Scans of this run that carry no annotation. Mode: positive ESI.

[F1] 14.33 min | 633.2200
306.8928=141
357.2170=187
385.0769=92
387.7075=102
411.1415=181
417.4428=117
427.2904=121
475.0932=311
515.3560=114
519.3229=107
532.5909=120
548.1724=155
562.7776=129
569.6068=130
572.9313=256
573.5957=255
575.0958=313
597.2182=127
597.9269=98
601.5388=122
614.5289=201
615.4745=1000

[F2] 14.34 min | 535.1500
237.0602=1000
238.0670=420
239.0641=749
311.1422=197
312.1347=101
313.2098=247
517.5045=59
527.0117=36

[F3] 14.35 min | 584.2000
237.0794=1000
238.0799=336
239.0759=568
311.0973=53
313.0952=68

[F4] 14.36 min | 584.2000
236.9945=218
238.0238=96
239.0276=170
373.0272=50
535.0013=1000

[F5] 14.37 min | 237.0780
73.0660=224
89.0740=109
104.0527=1000
121.0796=94
134.9784=35
159.0025=47
163.0846=340
165.8752=112
167.1257=68
177.2297=219
191.2166=139
210.1639=69
218.0940=244
219.1237=430
220.0546=94

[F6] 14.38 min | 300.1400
115.0372=49
122.0484=70
142.0088=43
151.8345=120
168.0502=294
193.0365=97
198.1199=36
210.0820=145
212.1273=83
212.8840=65
222.1225=62
222.9859=195
237.0398=91
254.1049=229
256.1560=82
258.0075=75
260.1671=42
264.2503=59
265.1392=625
273.2109=81
282.1690=633
283.1689=1000

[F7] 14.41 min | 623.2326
145.0653=67
185.1539=69
199.0140=94
253.2144=83
269.2153=139
293.2504=81
313.1957=554
337.2069=300
355.0896=96
367.3130=114
449.4569=91
494.7364=72
511.2649=189
533.4360=121
537.9626=106
563.3799=205
565.5150=87
567.2335=1000
576.7814=120
605.1943=408
606.4276=112
615.0211=71

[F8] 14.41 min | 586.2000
237.0794=658
238.0798=427
239.0760=1000
240.0769=227
241.0721=155
313.0951=89
315.0933=34

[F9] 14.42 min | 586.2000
236.9990=106
237.9814=82
238.9853=182
239.9818=47
241.1192=70
535.0860=40
536.1301=103
537.0587=1000

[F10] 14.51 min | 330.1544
81.0933=35
99.0187=39
107.9331=47
136.9894=48
145.0896=91
169.2109=53
186.0815=365
187.1328=31
204.0089=30
207.1577=1000
254.2939=43
255.3010=62
256.2175=103
258.1412=88
266.9727=45
272.2586=206
273.1887=70
295.3109=130
311.3065=102
312.3583=182
313.2015=246
314.1747=35

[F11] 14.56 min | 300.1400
110.0437=59
137.0034=34
167.0383=166
167.9620=296
198.1166=39
211.8777=189
213.0958=51
215.1640=125
224.0202=83
227.1452=91
240.1711=94
240.9615=58
254.1808=37
255.2304=33
257.0482=51
257.7826=44
265.1513=149
271.8895=119
276.9455=41
282.2343=348
283.1748=1000

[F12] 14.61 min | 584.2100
237.0793=1000
238.0796=291
239.0759=539
311.0992=41
313.0953=46
538.3729=45

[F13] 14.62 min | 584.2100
237.0612=268
238.0617=84
239.1239=181
371.1972=41
373.0953=48
534.2479=81
535.1276=1000
566.4753=40
567.3529=34

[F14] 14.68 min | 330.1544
108.8773=50
145.1166=39
165.0310=85
171.0958=52
185.9593=479
189.0431=43
197.0853=49
206.0227=69
207.0555=1000
209.1544=65
253.1143=49
254.2712=74
255.2222=46
258.0284=109
268.2684=377
269.2709=69
270.1457=70
271.2857=97
283.2939=51
302.8253=57
312.3442=205
313.3703=311

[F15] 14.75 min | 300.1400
105.9515=57
110.0461=50
123.1387=78
153.0013=65
168.0685=215
193.2388=68
204.9265=59
209.1497=93
223.1094=102
224.0928=76
225.0900=166
240.1269=416
242.1042=329
254.1025=240
258.8591=91
263.1895=64
265.1736=129
269.2678=88
272.2019=115
273.0727=70
282.2918=765
283.1361=1000

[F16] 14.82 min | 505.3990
123.1066=101
345.2243=50
350.2878=78
351.3784=104
355.2118=55
357.1227=93
387.2669=57
393.0257=82
413.0941=63
417.3442=171
429.2602=49
431.2927=94
445.3874=200
447.2881=146
459.2472=67
463.0232=52
469.3401=106
487.3254=852
488.4039=138
496.7696=1000
497.4221=428
505.3926=177

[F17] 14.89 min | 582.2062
236.9911=420
311.0191=241
371.0011=69
533.0255=1000

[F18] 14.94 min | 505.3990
223.0611=98
257.2033=90
281.0092=69
283.1062=82
329.1988=65
373.1699=115
385.3621=73
391.3587=100
400.9760=68
415.1023=111
416.9586=76
419.8248=92
445.2412=241
447.2917=196
459.3585=103
469.4629=117
475.0351=101
487.3430=1000
488.2001=174
489.1778=122
496.7944=876
497.4208=384

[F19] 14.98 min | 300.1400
78.0855=126
105.9481=80
114.1170=61
123.1092=52
145.0209=82
166.0802=137
168.2087=119
177.1810=157
183.0874=66
210.1041=96
215.0431=77
237.2037=154
241.0016=53
242.0965=186
244.2313=233
245.1815=335
254.1758=235
258.1647=159
259.1836=53
282.3026=820
283.2986=1000
300.1423=670

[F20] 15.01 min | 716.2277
149.0448=123
207.0331=31
221.0839=41
223.0637=133
225.0430=81
237.0793=653
266.9991=103
281.0511=210
285.0096=240
299.0617=184
341.0175=396
355.0697=1000
359.0283=324
371.1019=51
429.0885=154

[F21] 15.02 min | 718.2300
149.0446=138
223.0633=168
225.0470=144
237.0796=1000
238.0807=216
239.0762=305
281.0526=211
283.0480=153
285.0089=253
287.0070=145
299.0610=153
301.0593=112
341.0174=340
342.0188=186
343.0152=437
355.0704=874
356.0700=479
357.0675=877
359.0287=243
360.0307=148
361.0261=316
431.0879=159

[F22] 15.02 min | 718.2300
223.1258=38
281.1502=53
282.0933=38
297.1280=40
343.1523=51
355.1419=135
356.1791=100
357.1714=175
371.1753=96
372.1558=54
373.1193=152
429.0320=437
430.1353=379
431.0894=1000
445.1487=161
446.1398=144
447.1786=366
521.1418=71
653.0275=166
667.8076=98
669.0715=758
683.1047=618

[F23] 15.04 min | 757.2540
239.1174=510
376.3899=468
393.3838=372
554.2253=349
585.4962=397
609.1650=333
621.2464=362
627.4175=444
672.1882=394
681.6108=346
694.1075=390
696.8864=726
697.4918=1000
698.4522=857
700.1696=677
712.7494=480
715.4441=368
718.2794=319
738.0250=554
739.7906=427
747.5117=688
748.8702=347

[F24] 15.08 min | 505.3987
203.1755=127
233.0172=134
281.0532=431
283.0600=752
285.2400=135
299.0006=118
329.3362=95
369.0082=107
399.0478=86
417.2276=239
431.4033=190
432.3950=86
445.3176=204
459.4495=139
460.2219=92
469.4854=244
486.7283=127
487.4144=723
488.3401=355
489.2065=152
494.3731=177
497.0056=1000

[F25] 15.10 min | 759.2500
184.0963=1000
185.0345=179
281.0644=391
341.1647=186
355.3062=367
386.9819=250
399.1475=423
469.3390=160
479.3591=298
488.1708=288
504.3812=257
536.8619=453
568.2818=191
573.4996=170
613.0942=174
629.6640=169
671.7700=269
698.5921=206
699.4608=634
700.6116=169
740.8087=961
741.4757=451

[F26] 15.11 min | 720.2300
184.0175=269
357.0549=253
358.0466=157
359.1757=231
371.3120=155
373.0522=160
430.0260=208
431.0793=891
432.0767=866
433.0033=1000
446.2595=150
447.1064=268
448.1752=281
449.1098=596
465.3212=225
466.3535=235
655.2347=151
670.4915=283
671.1325=710
684.6113=196
685.2459=917
702.5343=199

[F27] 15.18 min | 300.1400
96.0001=80
96.8830=76
109.0679=309
125.9416=95
140.1787=79
164.0988=72
194.0794=76
211.2457=62
214.9370=71
238.8543=110
240.2079=131
240.8418=65
242.0151=76
251.1708=85
253.2496=61
253.9289=118
263.8744=88
265.1140=270
270.1248=145
272.2927=75
282.1693=325
283.2515=1000

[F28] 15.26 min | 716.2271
125.0440=53
125.0494=51
131.1230=71
149.0451=142
153.9723=70
184.0730=677
223.0628=155
225.0450=88
237.0792=619
267.0005=103
281.0501=191
285.0097=285
299.0603=148
323.2920=70
341.0177=384
355.0693=1000
359.0272=406
429.0871=78
452.7543=69
532.4572=73
595.1849=83

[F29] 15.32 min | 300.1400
99.1291=89
138.1759=46
152.1269=262
212.0793=54
213.1115=74
228.2343=38
237.2056=78
240.0736=74
252.9097=46
259.0279=92
265.1551=85
271.1233=45
272.1938=59
282.0893=424
283.1069=1000

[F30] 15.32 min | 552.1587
147.0656=92
149.0447=323
163.0603=37
221.0841=107
237.0791=63
239.0937=33
281.0509=1000
299.0613=773
326.9661=43
341.0175=138
344.9749=83
359.0278=107
415.0363=595
503.1079=179

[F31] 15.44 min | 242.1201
100.0011=93
101.1031=117
127.0825=68
139.1641=54
142.1252=44
153.0098=51
164.0959=135
168.0585=133
169.1383=101
182.0682=270
184.2128=79
196.1683=391
197.1884=206
198.0302=44
199.1841=48
201.0530=34
207.2474=46
214.2046=45
215.0816=89
223.2323=164
224.2526=1000
225.2438=494

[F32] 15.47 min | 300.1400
80.9203=35
106.0494=517
106.9876=273
112.9707=205
114.1470=40
123.1430=125
141.8300=146
153.8672=35
168.0290=198
170.1322=51
183.0587=39
200.1756=53
209.0067=134
232.0277=41
240.1382=441
258.3070=179
265.2654=112
267.8092=49
273.1784=45
282.2687=619
283.1622=1000
283.7650=48

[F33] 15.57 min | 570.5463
121.0101=33
122.9677=60
135.0081=89
137.0344=59
148.9898=64
151.0492=48
153.0697=39
158.0863=38
172.1382=57
207.1990=40
225.1420=445
254.2308=233
271.1752=86
272.2400=1000
328.2794=119
371.1845=39
430.1221=35
478.3753=38
496.4177=148
514.3035=226
552.4180=57
553.3521=160

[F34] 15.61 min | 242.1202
110.1213=44
123.1087=118
142.1592=75
152.0903=64
154.1917=102
156.1900=85
166.1528=75
179.0831=57
182.0493=1000
183.1084=122
196.1308=200
198.1709=92
199.0577=114
200.1978=126
201.1479=130
205.1501=41
206.1017=125
207.7823=98
213.2348=100
223.1994=399
224.1252=893
225.2125=637

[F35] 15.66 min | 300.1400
87.9946=41
109.0870=49
126.1096=79
169.1451=46
176.0928=63
183.1190=60
186.1708=131
212.2309=63
225.1779=48
228.8941=88
236.9978=73
239.9594=50
241.0105=48
244.2562=108
255.2654=47
260.0069=119
264.1864=83
273.0915=75
282.1578=863
283.1275=1000
286.3581=30

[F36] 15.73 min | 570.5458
121.0531=43
123.1450=62
135.0497=67
137.0576=83
149.1608=58
151.1911=33
153.1714=53
207.1341=73
225.1376=499
254.2875=190
271.2632=87
272.2998=1000
328.3282=173
371.2799=53
478.3918=46
496.5014=163
514.3497=167
552.4426=58
553.3875=122

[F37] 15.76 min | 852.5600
282.9188=1000
570.4620=410
592.5701=414
610.4379=86

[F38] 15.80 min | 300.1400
81.0862=87
114.1508=41
126.0530=51
140.1092=65
142.1041=136
158.0242=42
159.9449=59
168.0180=186
170.1377=179
202.1967=204
211.0191=69
226.0307=188
236.0648=79
241.1110=165
252.9825=42
265.2265=413
271.2600=73
272.2596=117
282.2842=1000
283.1663=660
283.9184=112
300.1427=219

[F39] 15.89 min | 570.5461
121.1115=33
123.0124=52
135.0381=94
137.0398=39
149.0499=50
151.0750=45
153.0500=37
158.1152=44
163.1469=33
172.1727=34
207.1326=50
225.1389=461
254.2391=225
271.2672=67
272.2368=1000
328.2807=133
371.2756=33
496.4341=163
553.3804=66

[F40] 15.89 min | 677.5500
184.0732=1000
185.0768=293
186.0775=131

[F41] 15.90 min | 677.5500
184.0349=1000
185.0187=313
186.0106=139
658.6396=33
659.5276=110

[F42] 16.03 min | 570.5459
121.0578=45
123.0325=66
135.0427=118
137.1186=51
149.1388=70
151.0622=48
153.0708=47
163.0927=45
225.1843=459
254.2655=203
272.3058=1000
328.3346=152
496.5310=113

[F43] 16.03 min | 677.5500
124.9996=31
184.0730=1000
185.0766=284
186.0774=130

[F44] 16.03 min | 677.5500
184.0403=1000
185.0231=325
186.0560=127
659.5718=126

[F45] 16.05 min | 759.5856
184.1763=228
185.1623=152
282.2475=196
354.2647=179
395.3437=211
429.1337=204
469.3936=215
570.4661=332
574.7593=193
608.1216=158
640.5594=182
691.4276=248
697.6210=187
699.5053=1000
700.5630=490
701.5684=381
710.1743=151
723.9373=216
730.4964=149
741.5875=686
742.5053=297
750.0205=147

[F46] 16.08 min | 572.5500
121.0919=54
123.0401=77
125.0515=44
135.0260=132
136.0681=64
137.0513=74
149.0923=71
150.0995=61
151.0688=62
153.0898=50
172.2117=43
207.0916=58
225.2240=431
226.2001=335
254.2844=198
255.2635=210
272.2888=909
273.3276=1000
274.3248=105
328.3428=110
329.3446=172
497.5463=212

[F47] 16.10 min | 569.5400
121.0245=40
123.0154=50
134.9837=103
137.0359=54
149.0650=55
151.0924=37
158.1121=33
163.0769=35
172.1229=38
207.1057=53
225.1556=429
254.2403=233
272.2626=1000
328.3096=137
496.5063=135

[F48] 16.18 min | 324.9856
123.0456=138
139.1136=111
160.1609=46
165.1125=101
169.2047=44
171.0572=54
178.9673=43
181.0961=64
183.1696=53
195.0479=102
213.0666=68
224.8057=48
233.2067=83
237.2105=49
251.2636=58
265.2114=99
267.2727=225
279.3311=85
284.2510=95
288.1607=46
289.2069=340
307.2987=1000

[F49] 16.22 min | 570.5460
120.9514=33
123.0470=57
135.0304=89
137.0891=60
148.9835=84
158.1495=32
163.0153=49
171.9180=41
207.1774=59
225.1058=475
226.0756=33
253.2271=49
254.2217=238
271.2691=83
272.2061=1000
273.1393=50
328.3192=147
371.1542=50
496.5424=127
553.3115=131

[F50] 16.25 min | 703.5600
184.0292=1000
185.0353=256
185.9962=99
684.5337=64
685.6522=116

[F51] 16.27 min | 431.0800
340.9824=161
342.0253=159
342.9943=1000
359.0416=34
360.1027=31
360.9655=194

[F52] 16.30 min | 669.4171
94.9161=149
229.1511=163
241.9330=161
325.1171=167
377.9681=159
408.3730=159
431.7853=145
454.9271=181
457.1119=158
492.2787=151
499.2388=884
555.3020=1000
611.3558=250

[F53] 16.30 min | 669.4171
351.2042=58
356.1810=57
409.3427=95
455.2855=72
469.0924=54
483.4124=134
523.5023=59
543.3798=202
544.4178=360
545.4928=494
546.2053=118
571.0582=72
572.5901=62
585.4302=69
592.5188=85
593.3806=74
609.0605=87
611.3430=1000
633.5054=122
639.3019=127
651.4971=332
652.4018=125

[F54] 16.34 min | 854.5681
184.0036=1000
503.3530=60
504.2593=36
526.4247=33
568.2758=34
671.4955=70
759.5505=115
760.5266=212
794.4123=55
795.4977=37
836.5983=38
837.6675=35

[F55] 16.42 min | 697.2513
398.0996=40
431.1636=36
508.4628=56
514.3661=44
516.5316=253
517.3894=166
518.0421=34
525.8981=81
534.5179=142
535.4283=55
636.6071=33
637.5884=91
638.4124=1000
639.0997=52
666.4063=41
679.5658=59

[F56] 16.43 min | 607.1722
147.0656=34
149.0449=201
163.0605=1000
181.0711=198
207.0324=55
221.0844=105
225.0429=199
237.0794=609
241.0379=46
281.0512=313
297.0464=44
299.0616=241
311.0980=239
341.0176=64
355.0701=46
359.0285=47
385.1168=46
415.0365=35

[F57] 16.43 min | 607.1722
132.9878=76
148.9924=68
162.9962=898
180.9121=59
207.0800=39
237.0476=1000
281.0663=78
311.0818=859
355.1074=45
385.0721=801
429.0842=46

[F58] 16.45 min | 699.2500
211.1250=78
221.2692=170
229.2037=122
369.4240=216
433.0813=91
491.5942=388
504.0909=162
516.5831=176
569.2630=144
575.5227=89
601.8813=133
611.5028=262
612.6088=227
617.4913=253
625.5237=274
630.8857=412
638.9904=458
639.6312=1000
640.5963=265
679.5633=156
680.4227=104
681.6976=233

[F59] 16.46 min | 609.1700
133.0525=116
135.0177=46
148.9589=94
162.9956=1000
164.0043=231
165.0183=239
181.1213=83
207.0925=52
223.0695=36
237.0688=956
238.0910=402
239.0936=548
283.0943=71
311.0989=605
312.1010=359
313.1761=666
384.4354=36
385.0774=299
386.1090=263
387.0921=725
431.2363=48
505.1554=51

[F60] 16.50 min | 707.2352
127.1476=53
144.1289=50
184.0732=1000
185.0765=234
186.0779=111
207.8014=74
225.9622=57
246.1729=61
258.1769=57
309.1702=62
345.8688=52
450.7771=54
451.1215=64
480.0988=62
499.2018=54
518.4901=63
523.5062=60
524.5008=495
526.3940=59
535.5399=79
637.6045=52
648.4939=373

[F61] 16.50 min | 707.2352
184.0703=178
185.0681=76
186.0940=64
377.0573=31
561.4828=32
563.6208=32
573.5850=36
575.4468=65
633.5389=37
646.7968=57
647.5610=201
648.5148=1000
651.4171=156
661.4586=45
688.4200=97
689.5312=119
690.5607=37

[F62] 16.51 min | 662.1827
237.1049=34
239.1101=98
240.1043=37
611.0375=34
612.3306=139
613.1843=1000

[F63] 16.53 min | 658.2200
163.0601=62
237.0791=1000
238.0795=330
239.0756=445
311.0978=45
313.0946=48

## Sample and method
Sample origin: Homo sapiens
Mass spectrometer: LTQ Velos ETD
Run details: method: LC-MS/MS lipidomics positive mode; material: blood plasma; clinical group: undiagnosed disease network participant (proband or relative)
Title: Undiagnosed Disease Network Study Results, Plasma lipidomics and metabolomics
